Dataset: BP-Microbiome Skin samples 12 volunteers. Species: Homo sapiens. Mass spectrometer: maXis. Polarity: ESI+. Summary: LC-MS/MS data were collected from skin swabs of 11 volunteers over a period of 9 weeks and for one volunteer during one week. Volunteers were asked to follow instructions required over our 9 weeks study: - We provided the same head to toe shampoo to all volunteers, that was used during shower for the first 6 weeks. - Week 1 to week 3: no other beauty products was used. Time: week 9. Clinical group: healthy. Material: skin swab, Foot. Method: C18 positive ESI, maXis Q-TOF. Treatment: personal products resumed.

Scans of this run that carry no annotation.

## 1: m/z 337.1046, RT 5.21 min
135.082[50]
136.054[45]
140.071[57]
151.106[46]
161.066[54]
210.143[36]
223.101[45]
300.188[43]
319.285[43]
337.109[100]

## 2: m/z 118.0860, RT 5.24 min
79.507[18]
118.087[100]

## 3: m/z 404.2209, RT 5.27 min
143.094[46]
175.011[40]
262.172[44]
265.142[42]
293.861[39]
309.137[42]
331.130[100]
385.199[41]
387.195[85]
397.718[48]

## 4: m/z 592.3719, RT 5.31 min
175.091[42]
190.112[40]
227.127[100]
240.085[39]
249.191[40]
275.156[41]
295.229[40]
387.234[76]
557.332[56]
590.297[41]

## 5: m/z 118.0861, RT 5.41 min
100.024[15]
118.086[100]

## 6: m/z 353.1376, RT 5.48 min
108.058[20]
151.091[22]
195.095[21]
287.266[21]
291.242[25]
333.223[24]
339.212[19]
347.182[25]
351.242[19]
353.139[100]

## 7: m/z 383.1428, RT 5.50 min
140.071[23]
257.139[43]
275.152[65]
293.159[36]
347.118[53]
365.129[95]
366.133[23]
368.188[24]
373.990[25]
383.145[100]

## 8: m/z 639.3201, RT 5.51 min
148.990[100]
174.140[53]
250.159[52]
258.187[58]
293.210[63]
331.156[64]
332.154[55]
395.204[53]
637.321[58]
637.361[57]

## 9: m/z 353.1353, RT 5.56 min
127.843[71]
221.062[48]
253.180[100]
272.239[80]
289.102[58]
295.273[71]
296.278[88]
319.189[89]
351.190[72]
351.227[49]

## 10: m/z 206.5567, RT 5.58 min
105.034[100]
105.052[67]
106.034[43]
126.834[54]
160.991[59]
179.004[54]
186.042[54]
195.047[85]
196.051[52]
204.065[66]

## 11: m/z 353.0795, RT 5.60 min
183.174[57]
213.140[35]
227.201[64]
240.902[48]
304.821[41]
351.227[29]
353.082[100]

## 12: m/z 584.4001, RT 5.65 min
213.134[19]
284.190[100]
285.190[28]
293.213[14]
319.022[14]
379.113[13]
396.759[15]
487.762[18]
534.316[16]
547.321[16]

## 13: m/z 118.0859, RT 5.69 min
117.047[45]
117.955[17]
118.086[100]
118.253[14]

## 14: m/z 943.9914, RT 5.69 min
177.154[31]
273.181[30]
293.224[35]
301.161[29]
419.259[30]
504.821[36]
516.306[30]
753.413[37]
807.339[30]
943.990[100]

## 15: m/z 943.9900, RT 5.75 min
103.115[27]
264.162[31]
277.095[41]
292.193[30]
422.236[33]
494.255[32]
567.393[31]
769.105[28]
807.446[28]
943.993[100]

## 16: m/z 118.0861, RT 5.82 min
118.034[15]
118.087[100]
118.352[15]
118.525[2]

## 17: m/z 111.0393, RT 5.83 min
87.006[97]
97.025[74]
102.034[88]
109.036[100]
111.042[91]

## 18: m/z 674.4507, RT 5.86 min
119.089[73]
177.109[79]
315.916[84]
380.841[100]
400.243[73]
431.345[76]
464.223[94]
589.215[77]
627.131[72]
658.535[76]

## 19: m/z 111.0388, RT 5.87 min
79.018[62]
88.024[100]
90.005[62]
90.020[49]
99.015[68]
100.012[35]
100.032[55]

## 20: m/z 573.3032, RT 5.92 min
135.079[41]
148.122[42]
189.113[42]
191.109[40]
313.268[100]
315.340[49]
497.336[74]
555.291[62]
555.348[60]
556.333[41]

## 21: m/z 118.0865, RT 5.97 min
102.054[19]
118.086[100]

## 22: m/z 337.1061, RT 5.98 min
125.029[40]
155.861[31]
189.124[31]
203.140[40]
253.212[34]
293.156[30]
298.191[24]
317.898[33]
321.238[56]
337.106[100]

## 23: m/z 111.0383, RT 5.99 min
88.025[100]
97.015[68]
99.012[85]
100.032[68]

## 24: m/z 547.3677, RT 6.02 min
89.057[61]
115.075[79]
157.085[65]
201.110[70]
213.116[72]
236.892[57]
245.139[72]
500.124[58]
545.342[100]
545.810[73]

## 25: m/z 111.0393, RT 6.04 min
74.974[69]
79.015[61]
88.022[54]
99.103[24]
99.905[12]
100.014[76]
100.034[100]
100.058[36]
109.021[85]
111.040[71]

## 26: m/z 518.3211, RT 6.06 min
140.069[54]
299.266[54]
315.337[51]
339.945[54]
401.154[71]
436.779[63]
437.780[55]
459.240[56]
512.812[52]
518.327[100]

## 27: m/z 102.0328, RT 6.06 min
93.278[22]
97.029[30]
97.629[12]
99.533[100]
100.032[27]

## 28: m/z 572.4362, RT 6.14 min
208.186[50]
274.069[49]
291.168[52]
353.279[63]
365.140[96]
403.215[53]
420.971[50]
537.405[54]
566.432[56]
572.440[100]

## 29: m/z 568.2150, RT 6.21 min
105.032[14]
149.060[100]
191.147[10]
193.085[28]
223.127[11]
341.101[20]
385.122[13]
551.186[10]
552.215[10]
565.287[12]

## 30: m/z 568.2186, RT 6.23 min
105.030[26]
121.029[39]
149.062[100]
149.084[34]
155.105[26]
205.125[28]
341.099[38]
386.710[25]
428.813[28]
532.420[28]
